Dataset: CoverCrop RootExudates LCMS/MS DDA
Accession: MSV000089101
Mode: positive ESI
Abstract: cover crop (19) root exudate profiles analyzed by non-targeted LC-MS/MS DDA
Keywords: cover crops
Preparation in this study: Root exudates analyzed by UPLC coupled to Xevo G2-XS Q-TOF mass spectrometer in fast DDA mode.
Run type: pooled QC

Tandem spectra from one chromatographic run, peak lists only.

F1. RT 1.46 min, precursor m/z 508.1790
100.109;96,100.114;256,139.009;73,171.029;67,194.118;67,204.016;73,216.055;88,217.028;434,217.039;270,238.070;79,274.045;100,275.064;75,275.072;161,276.070;76,293.072;100,310.167;73,315.033;207,316.039;73,317.021;161,327.072;94,333.036;134,341.982;76,346.076;122,391.087;1000,392.126;91,442.868;73,489.984;113,490.997;146

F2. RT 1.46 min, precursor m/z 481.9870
100.106;32,121.024;21,190.947;33,219.030;51,234.000;28,234.933;26,237.031;159,237.043;66,245.291;51,260.945;32,263.039;26,289.948;33,290.956;1000,291.951;31,307.953;37,308.979;45,377.085;21,378.979;36,392.078;25,406.958;31,464.219;25,464.996;52,465.012;39

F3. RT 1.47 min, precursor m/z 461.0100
100.104;24,100.117;33,138.943;23,149.024;30,154.089;69,172.040;32,172.126;23,180.990;47,188.070;28,192.932;32,210.934;24,215.054;277,216.057;120,223.975;56,224.982;53,233.132;23,259.014;43,267.978;100,268.972;1000,268.989;220,269.964;33,269.978;53,270.832;68,288.137;22,301.114;36,353.021;23,404.098;30,443.038;63

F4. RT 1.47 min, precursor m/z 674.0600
192.088;27,268.972;38,290.955;53,302.076;27,307.958;29,321.001;41,329.999;27,345.092;34,366.005;28,423.955;27,438.048;42,448.048;36,456.095;112,463.978;28,463.999;27,464.998;46,465.012;111,467.549;27,477.853;31,482.008;1000,483.006;406,483.021;919,483.109;25,514.906;82,543.049;25,557.834;43,627.945;35

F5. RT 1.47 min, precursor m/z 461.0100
100.117;47,155.034;22,180.993;70,204.098;44,210.932;41,215.054;349,216.060;23,217.054;29,223.979;26,224.969;22,224.983;64,267.977;35,268.975;1000,269.157;28,269.965;54,269.981;196,270.973;33,341.975;23,361.303;25,366.959;40,373.993;22,425.019;48,425.035;21,443.027;88,443.210;51,445.030;21

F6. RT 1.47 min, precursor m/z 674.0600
222.043;28,237.032;22,253.004;40,255.001;23,284.014;22,289.030;21,295.807;21,307.959;116,333.969;24,349.984;21,366.249;23,372.053;22,378.977;59,405.962;25,408.971;41,439.078;22,446.063;21,464.011;88,465.024;23,474.082;23,477.067;28,482.013;795,482.051;50,483.018;1000,489.014;21,576.183;21,577.278;23

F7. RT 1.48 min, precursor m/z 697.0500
231.020;32,348.075;29,437.168;35,442.190;30,451.071;30,469.023;32,470.407;58,483.012;61,484.003;30,486.987;53,495.059;40,504.002;341,504.998;1000,505.104;30,505.977;101,506.203;35,592.082;40,596.972;29,604.912;50,620.985;32,621.001;50,670.060;32,679.327;51

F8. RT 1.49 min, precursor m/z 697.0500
420.914;61,464.000;134,486.979;64,503.983;58,504.027;76,504.992;1000,505.021;61,505.977;113,505.996;256,506.988;52,512.127;136,532.929;58,551.979;61,564.028;55,622.013;81,636.215;55,651.997;52,679.041;52,679.061;55,697.048;113

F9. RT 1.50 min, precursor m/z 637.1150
100.112;37,152.052;39,226.068;43,245.978;48,252.993;37,253.007;43,329.030;68,363.941;62,369.016;81,369.038;39,377.047;91,420.035;149,421.038;70,427.039;43,427.053;95,428.047;43,428.074;104,439.061;77,445.064;1000,446.053;39,446.069;194,446.132;41,446.191;39,446.205;41,491.965;75,494.107;37,539.854;41,590.962;37

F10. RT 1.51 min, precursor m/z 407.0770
97.016;34,100.113;57,117.039;26,129.038;29,139.021;37,143.053;33,153.037;95,153.044;238,169.032;46,171.053;350,172.057;102,178.126;61,215.040;1000,216.040;255,226.160;31,228.164;32,233.067;31,244.150;33,244.160;57,245.161;76,269.057;79,273.086;41,273.097;38,274.075;32,274.090;43,295.037;33,296.042;39,313.047;34

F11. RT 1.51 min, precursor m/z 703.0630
100.118;70,237.044;51,262.174;87,310.108;70,339.130;62,389.903;53,412.963;45,412.979;47,413.011;43,414.932;47,459.007;38,468.116;40,479.741;47,489.009;85,489.025;192,495.861;43,498.925;49,510.982;43,511.022;238,528.982;83,605.950;43,615.994;77,685.903;45,686.069;43,703.072;1000

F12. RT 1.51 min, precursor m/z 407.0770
97.022;80,99.029;80,99.034;74,143.055;61,144.060;57,153.035;142,153.046;92,154.056;63,171.050;521,172.051;51,172.133;49,178.126;67,180.066;56,197.075;107,198.037;88,215.040;1000,216.042;187,216.049;69,233.054;66,244.155;218,245.154;193,245.166;38,258.131;88,289.047;39,295.029;127,313.042;52,331.052;63,388.200;35
